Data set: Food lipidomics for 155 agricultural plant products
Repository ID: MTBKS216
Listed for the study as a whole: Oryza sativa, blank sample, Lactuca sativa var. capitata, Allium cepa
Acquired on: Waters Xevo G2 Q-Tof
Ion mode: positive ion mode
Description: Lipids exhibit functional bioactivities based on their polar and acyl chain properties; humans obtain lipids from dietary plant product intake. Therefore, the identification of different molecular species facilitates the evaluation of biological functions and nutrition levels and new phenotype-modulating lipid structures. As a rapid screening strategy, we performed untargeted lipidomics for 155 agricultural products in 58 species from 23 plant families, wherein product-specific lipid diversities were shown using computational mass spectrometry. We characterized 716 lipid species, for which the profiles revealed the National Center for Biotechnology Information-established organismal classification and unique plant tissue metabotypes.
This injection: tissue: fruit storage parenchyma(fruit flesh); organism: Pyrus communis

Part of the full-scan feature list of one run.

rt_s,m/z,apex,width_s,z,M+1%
212,711.477,6.9e2,6,-,-
213,862.568,4.4e2,2,-,-
213,209.082,2.5e2,3,-,-
213,575.511,2.4e2,2,-,-
213,169.132,6.9e2,3,-,-
213,445.376,5.5e2,1,-,-
213,956.625,5.4e2,1,-,-
213,859.513,4.6e2,3,-,-
213,170.152,5.7e2,2,-,-
213,712.543,4.5e2,1,-,-
213,207.154,3.5e2,2,-,-
213,371.313,2.8e2,5,-,-
213,716.540,2.8e2,2,-,-
214,712.482,7.6e2,2,-,-
214,830.544,3.7e2,2,-,-
214,199.167,3.2e2,3,-,-
214,183.148,3.2e2,3,-,-
214,399.350,7.7e2,3,-,-
214,409.368,7.2e2,2,-,-
214,129.103,7.1e2,1,-,-
214,712.497,6.6e2,3,-,-
214,881.512,3.6e2,3,-,-
214,251.185,2.6e2,2,-,-
214,392.286,8.2e2,3,-,-
214,600.509,6.1e2,3,-,-
214,169.137,4.3e2,2,-,-
214,188.960,8.0e2,13,-,-
214,878.580,3.4e2,1,-,-
215,711.462,4.9e2,2,-,-
215,566.385,4.3e2,2,-,-
215,959.568,3.3e2,1,-,-
215,171.152,7.3e2,2,-,-
215,574.494,4.3e2,6,-,-
215,693.454,3.9e2,2,-,-
215,171.140,5.2e2,3,-,-
215,167.035,5.1e2,3,-,-
215,209.078,2.5e2,2,-,-
216,199.171,4.0e2,2,-,-
216,427.391,3.0e2,2,-,-
216,339.341,2.4e2,4,-,-
216,170.129,6.2e2,4,-,-
217,715.509,4.1e2,3,-,-
217,279.163,5.5e2,2,-,-
217,436.341,3.7e2,2,-,-
217,237.115,2.3e2,2,-,-
217,758.501,2.3e2,4,1,74
217,722.525,6.6e2,3,-,-
217,137.109,3.2e2,2,-,-
217,737.507,3.0e2,4,-,-
218,573.481,7.4e2,3,-,-
218,463.385,3.3e2,1,-,-
218,715.432,2.9e2,2,-,-
218,798.562,5.1e2,3,1,45
218,745.490,5.0e2,2,-,-
218,689.518,3.4e2,2,-,-
218,419.321,3.3e2,2,-,-
218,738.486,2.8e2,2,-,-
218,702.543,2.4e2,2,-,-
218,784.497,2.3e2,2,-,-
218,859.544,3.8e2,2,-,-
218,450.351,2.5e2,3,-,-
219,762.530,5.7e2,2,1,76
219,712.485,4.7e2,3,-,-
219,756.552,4.2e2,4,-,-
219,758.480,3.4e2,2,-,-
219,671.477,2.5e2,2,-,-
219,693.453,3.8e2,2,-,-
219,170.125,2.5e2,2,-,-
219,715.524,2.4e2,6,-,-
219,149.932,8.0e2,3,-,-
219,733.564,4.9e2,1,-,-
219,139.122,3.2e2,2,-,-
219,392.289,5.9e2,7,-,-
219,420.318,3.0e2,2,-,-
220,392.298,3.5e2,3,-,-
220,183.152,3.2e2,6,-,-
220,690.493,2.5e2,7,-,-
220,595.472,2.5e2,2,-,-
220,736.518,2.5e2,1,-,-
220,463.388,2.6e2,1,-,-
220,773.576,2.4e2,4,-,-
221,167.036,5.8e2,8,-,-
221,779.563,5.4e2,5,-,-
221,789.561,5.2e2,2,-,-
221,712.505,6.3e2,5,-,-
221,728.531,5.8e2,4,-,-
221,337.273,3.7e2,5,-,-
221,800.595,3.4e2,4,-,-
221,806.537,3.1e2,4,-,-
221,744.553,2.6e2,7,-,-
222,726.514,5.1e2,7,-,-
222,419.315,3.5e2,7,-,-
222,839.571,2.3e2,3,-,-
223,149.933,6.7e2,7,-,-
223,999.675,4.0e2,5,-,-
223,941.408,3.7e2,4,-,-
223,568.425,3.6e2,6,-,-
223,832.562,3.1e2,4,-,-
223,799.553,2.4e2,7,-,-
225,863.580,6.1e2,7,-,-
225,879.582,6.1e2,3,-,-
226,602.527,6.3e2,3,-,-
226,188.950,6.1e2,8,-,-
226,171.144,4.7e2,11,-,-
226,805.627,4.6e2,4,-,-
226,763.512,2.9e2,6,-,-
227,801.612,7.8e2,7,1,48
227,774.621,7.3e2,5,-,-
227,169.135,5.8e2,9,-,-
227,772.582,4.1e2,7,-,-
228,752.503,6.7e2,5,-,-
228,702.520,5.8e2,10,-,-
228,315.250,5.2e2,5,-,-
228,855.413,4.5e2,4,-,-
228,472.436,3.1e2,5,-,-
230,770.511,5.9e2,7,-,-
230,338.340,4.4e2,7,-,-
230,485.432,2.8e2,7,-,-
231,832.575,5.1e2,10,-,-
231,371.310,3.2e2,7,-,-
231,149.931,7.2e2,10,-,-
231,591.500,5.5e2,3,-,-
231,167.032,5.2e2,5,-,-
231,392.294,3.0e2,7,-,-
231,128.110,2.7e2,10,-,-
232,689.500,6.4e2,8,-,-
232,935.650,5.0e2,3,-,-
232,732.549,4.5e2,7,-,-
232,791.558,3.9e2,5,-,-
232,573.495,3.6e2,6,-,-
232,399.347,3.2e2,6,-,-
232,301.221,2.6e2,14,-,-
232,849.558,2.4e2,5,-,-
233,601.518,6.1e2,4,-,-
233,779.587,5.0e2,6,-,-
233,209.078,4.9e2,3,-,-
233,680.520,3.8e2,5,-,-
233,151.118,2.9e2,6,-,-
234,987.683,5.4e2,5,1,75
234,920.626,4.8e2,3,1,30
234,773.529,4.6e2,4,-,-
234,726.496,4.4e2,4,-,-
234,778.518,2.8e2,5,-,-
234,188.965,2.7e2,7,-,-
235,1047.517,6.7e2,4,-,-
235,693.453,5.5e2,12,-,-
235,732.535,5.5e2,6,-,-
235,337.272,5.2e2,4,-,-
235,536.501,5.0e2,4,-,-
235,1047.699,2.8e2,3,-,-
235,972.641,8.4e2,8,-,-
235,743.540,6.8e2,9,-,-
235,941.645,2.6e2,3,-,-
236,169.132,5.1e2,20,-,-
236,392.288,3.8e2,6,-,-
236,554.522,2.8e2,4,-,-
237,712.507,8.4e2,11,-,-
237,778.555,5.0e2,9,-,-
237,947.645,4.0e2,9,-,-
237,860.557,3.3e2,7,-,-
239,808.587,5.4e2,5,1,60
239,139.127,3.0e2,13,-,-
239,768.570,2.7e2,11,-,-
239,805.523,2.3e2,8,-,-
241,703.513,8.1e2,6,-,-
241,750.537,7.4e2,6,-,-
241,427.381,6.9e2,9,-,-
241,881.597,6.8e2,8,-,-
241,1454.024,5.7e2,9,1,98
241,1471.063,5.6e2,6,-,-
241,783.942,5.6e2,8,-,-
241,806.551,3.1e2,10,-,-
241,697.484,2.5e2,11,-,-
241,1527.105,2.3e2,5,-,-
242,687.487,7.5e2,9,-,-
242,690.504,6.5e2,10,-,-
242,746.574,5.8e2,10,-,-
242,600.501,4.1e2,8,-,-
244,955.593,7.7e2,4,-,-
244,812.578,6.9e2,13,-,-
244,948.652,4.8e2,8,-,-
244,167.035,4.2e2,14,-,-
244,207.160,2.6e2,9,-,-
244,783.695,2.5e2,13,-,-
244,803.590,2.5e2,6,-,-
245,713.493,7.4e2,7,-,-
245,149.935,6.3e2,16,-,-
246,129.104,4.0e2,17,-,-
247,169.137,6.4e2,11,-,-
247,1453.001,2.8e2,16,-,-
250,759.422,6.4e2,13,-,-
251,738.505,7.1e2,7,-,-
251,779.547,4.6e2,6,-,-
251,171.148,4.2e2,20,-,-
251,1456.061,4.2e2,10,-,-
251,1454.027,4.2e2,7,-,-
253,188.961,6.1e2,14,-,-
253,1540.160,4.7e2,11,-,-
253,1499.072,4.6e2,10,-,-
255,763.570,2.3e2,13,-,-
